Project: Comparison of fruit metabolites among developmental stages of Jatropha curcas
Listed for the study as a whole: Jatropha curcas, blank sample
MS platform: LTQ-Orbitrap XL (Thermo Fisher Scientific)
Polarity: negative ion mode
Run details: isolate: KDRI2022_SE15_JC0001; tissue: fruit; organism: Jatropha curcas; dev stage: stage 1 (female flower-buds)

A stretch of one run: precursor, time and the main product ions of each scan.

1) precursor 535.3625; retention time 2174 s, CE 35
489.355[999]
490.327[143]

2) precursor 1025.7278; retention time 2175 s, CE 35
291.252[557]
305.103[941]
881.694[999]
1007.728[771]

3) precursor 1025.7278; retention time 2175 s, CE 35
349.971[999]
459.376[568]
462.905[968]
632.023[515]
675.539[944]
904.453[622]
906.738[695]
1007.944[778]
1010.642[622]
1011.356[568]

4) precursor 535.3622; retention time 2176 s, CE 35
489.297[999]

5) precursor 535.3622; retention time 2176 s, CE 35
489.326[999]
490.434[103]

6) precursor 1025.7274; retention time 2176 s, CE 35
591.441[999]
807.237[466]
853.359[466]
865.638[863]
879.062[853]
958.171[854]
1005.899[562]

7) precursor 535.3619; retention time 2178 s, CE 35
489.365[999]

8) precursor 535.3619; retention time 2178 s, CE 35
489.731[151]
490.376[999]

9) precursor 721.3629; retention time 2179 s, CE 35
397.050[97]
674.982[999]

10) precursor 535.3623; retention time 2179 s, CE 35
489.284[999]

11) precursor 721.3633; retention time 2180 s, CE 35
397.105[87]
674.948[999]

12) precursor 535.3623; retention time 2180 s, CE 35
490.328[999]

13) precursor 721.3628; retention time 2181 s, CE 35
397.099[114]
674.949[999]

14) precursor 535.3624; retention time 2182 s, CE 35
489.298[999]
491.117[22]

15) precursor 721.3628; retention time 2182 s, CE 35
397.132[39]
674.999[999]
676.081[106]

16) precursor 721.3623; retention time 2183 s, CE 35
397.138[105]
674.420[101]
675.031[999]

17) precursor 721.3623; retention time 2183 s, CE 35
397.067[32]
674.929[999]

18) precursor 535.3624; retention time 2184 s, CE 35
489.321[999]
491.034[40]

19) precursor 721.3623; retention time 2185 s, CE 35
397.127[93]
674.987[999]

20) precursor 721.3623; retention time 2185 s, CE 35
397.184[32]
674.970[999]

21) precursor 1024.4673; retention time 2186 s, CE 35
304.133[394]
347.789[999]
397.113[267]
675.127[234]
700.534[22]
803.795[22]
818.475[24]
833.744[43]
909.086[440]
950.557[34]
990.410[25]

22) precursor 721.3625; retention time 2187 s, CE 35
397.121[95]
674.972[999]

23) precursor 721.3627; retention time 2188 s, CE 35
397.188[103]
674.959[999]

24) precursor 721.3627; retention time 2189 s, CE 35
397.145[40]
674.974[999]
676.138[232]

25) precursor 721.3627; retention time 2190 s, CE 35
397.062[106]
674.418[101]
675.050[999]

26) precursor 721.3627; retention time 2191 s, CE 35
393.366[21]
396.945[62]
398.171[32]
415.057[21]
551.255[23]
675.522[623]
676.191[999]
685.495[25]

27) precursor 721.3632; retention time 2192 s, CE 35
397.147[104]
415.108[25]
674.374[116]
675.161[999]

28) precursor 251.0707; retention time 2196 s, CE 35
149.117[134]
206.162[169]
207.123[602]
208.091[683]
209.118[186]
222.159[755]
223.229[999]

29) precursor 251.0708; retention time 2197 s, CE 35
149.120[156]
179.164[157]
207.128[886]
208.114[676]
209.145[150]
222.080[754]
223.144[999]

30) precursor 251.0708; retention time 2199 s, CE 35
179.128[179]
207.144[665]
208.109[771]
222.069[884]
223.121[999]
